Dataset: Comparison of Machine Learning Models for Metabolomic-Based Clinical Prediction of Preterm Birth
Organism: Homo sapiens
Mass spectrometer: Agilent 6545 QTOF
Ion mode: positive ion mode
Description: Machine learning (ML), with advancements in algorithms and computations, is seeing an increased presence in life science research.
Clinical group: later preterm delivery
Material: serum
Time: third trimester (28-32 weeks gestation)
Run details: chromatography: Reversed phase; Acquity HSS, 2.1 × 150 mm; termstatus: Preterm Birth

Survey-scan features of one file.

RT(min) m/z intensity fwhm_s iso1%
1.24 299.195 4.1e3 4 15
1.24 204.063 3.3e3 3 -
1.24 176.091 3.2e3 3 14
1.24 199.109 3.2e3 4 -
1.24 242.099 2.6e3 5 -
1.24 216.122 2.6e3 3 -
1.24 172.096 2.3e3 4 -
1.24 312.110 2.2e3 3 -
1.24 219.098 2.1e3 2 -
1.24 203.138 2.0e3 4 -
1.24 388.228 1.8e3 3 -
1.24 318.078 1.7e3 5 -
1.24 156.076 1.7e3 4 -
1.24 293.169 1.7e3 2 -
1.24 254.123 1.6e3 2 -
1.24 297.179 1.6e3 4 -
1.24 386.200 1.5e3 3 -
1.24 326.122 1.5e3 3 29
1.24 227.102 1.3e3 4 -
1.24 100.075 1.3e3 4 -
1.24 293.242 1.3e3 4 -
1.24 234.097 1.2e3 3 -
1.24 234.133 1.2e3 4 -
1.24 285.179 1.2e3 4 -
1.24 157.141 1.1e3 6 -
1.24 170.117 1.1e3 4 -
1.24 287.649 1.1e3 5 -
1.24 217.126 1.0e3 4 -
1.24 201.123 1.0e3 3 -
1.24 328.221 1.0e3 4 -
1.24 245.150 8.9e2 4 -
1.24 176.127 8.4e2 4 -
1.24 359.044 8.4e2 2 -
1.24 405.025 8.0e2 4 -
1.24 337.063 7.5e2 3 -
1.24 230.109 7.4e2 2 -
1.24 324.163 7.3e2 3 -
1.24 204.086 7.3e2 3 -
1.24 339.175 7.3e2 2 -
1.24 56.049 7.2e2 5 -
1.24 269.158 6.8e2 5 -
1.24 77.038 6.6e2 4 -
1.24 574.292 6.4e2 3 -
1.24 337.146 6.2e2 5 -
1.25 148.096 4.4e3 4 -
1.25 232.119 3.8e3 2 -
1.25 128.070 3.8e3 3 -
1.25 318.118 3.5e3 2 14
1.25 153.040 3.4e3 4 -
1.25 215.174 3.4e3 4 11
1.25 260.112 3.1e3 3 -
1.25 268.139 3.0e3 2 -
1.25 204.123 3.0e3 4 -
1.25 146.082 2.9e3 3 -
1.25 226.106 2.7e3 4 -
1.25 158.117 2.6e3 3 -
1.25 198.112 2.5e3 4 -
1.25 215.138 2.3e3 3 -
1.25 400.216 2.2e3 2 -
1.25 187.108 2.1e3 3 -
1.25 228.122 2.1e3 4 -
1.25 227.138 2.0e3 3 -
1.25 214.107 1.9e3 4 -
1.25 124.075 1.9e3 5 -
1.25 190.053 1.8e3 3 -
1.25 267.058 1.7e3 3 -
1.25 170.081 1.7e3 3 -
1.25 191.018 1.7e3 3 -
1.25 159.063 1.6e3 6 -
1.25 259.128 1.6e3 3 -
1.25 102.055 1.5e3 3 -
1.25 247.128 1.5e3 3 -
1.25 158.082 1.3e3 3 -
1.25 84.044 1.3e3 3 -
1.25 248.112 1.3e3 3 -
1.25 206.102 1.3e3 3 -
1.25 323.191 1.3e3 3 -
1.25 174.076 1.2e3 4 -
1.25 192.123 1.1e3 4 -
1.25 206.138 1.1e3 4 -
1.25 199.079 1.1e3 4 -
1.25 269.086 1.1e3 3 -
1.25 184.107 1.1e3 4 -
1.25 233.114 1.1e3 3 -
1.25 357.164 1.1e3 2 -
1.25 162.076 1.0e3 3 -
1.25 231.139 9.7e2 3 -
1.25 172.133 9.6e2 6 -
1.25 89.071 9.5e2 4 -
1.25 326.242 9.3e2 3 -
1.25 157.097 9.3e2 4 -
1.25 214.142 8.9e2 4 -
1.25 222.079 8.7e2 4 -
1.25 292.137 8.3e2 3 -
1.25 288.146 7.9e2 3 -
1.25 450.194 7.7e2 2 -
1.25 310.145 7.2e2 3 -
1.25 381.135 7.2e2 4 -
1.25 315.189 7.2e2 3 -
1.25 248.148 7.1e2 4 -
1.25 246.135 7.1e2 4 -
1.25 286.094 6.9e2 2 -
1.25 250.127 6.8e2 3 -
1.25 282.118 6.7e2 6 -
1.25 114.091 6.5e2 5 -
1.25 102.091 6.2e2 5 -
1.25 273.144 6.0e2 4 -
1.25 104.052 3.1e3 4 -
1.25 244.126 3.0e3 4 -
1.25 230.138 2.8e3 4 -
1.25 188.091 2.7e3 4 -
1.25 307.185 2.6e3 2 -
1.25 166.085 2.6e3 8 -
1.25 180.101 2.3e3 4 -
1.25 156.101 1.8e3 5 -
1.25 208.153 1.7e3 4 -
1.25 110.060 1.4e3 6 -
1.25 114.054 1.4e3 4 -
1.25 143.032 1.4e3 7 -
1.25 197.089 1.4e3 5 -
1.25 200.127 1.2e3 6 -
1.25 139.074 1.2e3 4 -
1.25 124.086 1.2e3 5 -
1.25 138.090 1.1e3 6 -
1.25 140.080 1.0e3 3 -
1.25 224.089 1.0e3 5 -
1.25 142.086 9.4e2 3 -
1.25 179.117 8.8e2 4 -
1.25 115.075 8.6e2 4 -
1.25 102.127 8.4e2 6 -
1.25 261.143 8.3e2 3 -
1.25 125.071 7.9e2 5 -
1.25 366.114 7.7e2 4 -
1.25 103.054 7.6e2 4 -
1.25 152.106 7.5e2 4 -
1.25 236.112 7.5e2 3 -
1.25 303.122 7.5e2 4 -
1.25 171.112 6.7e2 4 -
1.25 219.134 6.6e2 2 -
1.25 168.101 6.1e2 5 -
1.26 298.177 4.3e3 3 -
1.26 242.137 2.2e3 4 -
1.26 269.185 2.0e3 4 -
1.26 160.106 1.3e3 5 -
1.26 196.096 1.3e3 5 -
1.26 214.122 1.2e3 4 -
1.26 143.118 1.2e3 7 -
1.26 212.127 9.1e2 4 -
1.26 365.140 8.4e2 8 -
1.26 221.064 8.3e2 5 -
1.26 69.069 7.8e2 5 -
1.26 243.138 7.6e2 3 -
1.26 309.177 7.5e2 2 -
1.26 252.987 7.2e2 5 -
1.26 297.012 7.0e2 5 -
1.26 211.108 6.7e2 5 -
1.26 128.106 6.3e2 5 -
1.26 258.132 2.1e3 4 -
1.26 210.110 1.7e3 6 -
1.26 226.045 1.1e3 6 -
1.26 146.117 1.1e3 6 -
1.26 226.068 1.1e3 8 -
1.26 224.127 1.0e3 6 -
1.26 216.019 8.7e2 5 -
1.26 259.080 8.7e2 3 -
1.26 143.081 7.2e2 4 -
1.26 342.040 6.6e2 5 -
1.27 217.068 4.4e3 9 -
1.27 200.090 3.6e3 6 -
1.27 261.093 3.2e3 8 -
1.27 213.036 2.9e3 5 -
1.27 327.190 1.7e3 5 -
1.27 236.999 1.7e3 6 -
1.27 209.089 1.4e3 7 -
1.27 273.093 1.3e3 9 -
1.27 240.122 1.0e3 5 -
1.27 217.098 9.9e2 5 -
1.27 305.120 9.5e2 7 -
1.27 228.047 6.3e2 5 -
1.27 247.078 1.4e3 7 -
1.27 303.029 1.0e3 6 -
1.27 263.109 9.9e2 8 -
1.27 244.081 9.2e2 6 -
1.27 260.043 8.8e2 7 -
1.27 323.027 7.9e2 6 -
1.27 315.001 7.1e2 7 -
1.27 338.116 6.1e2 8 -
1.28 214.068 4.6e3 8 -
1.28 232.127 4.1e3 6 -
1.28 228.084 2.4e3 6 -
1.28 150.018 2.3e3 7 -
1.28 184.058 1.5e3 7 -
1.28 209.059 8.7e2 29 -
1.28 233.981 7.1e2 7 -
1.28 219.084 2.0e3 8 -
1.28 201.073 1.8e3 8 -
1.28 168.063 1.6e3 6 -
1.28 156.063 1.4e3 8 -
1.28 233.099 1.3e3 7 -
1.28 174.013 1.0e3 5 -
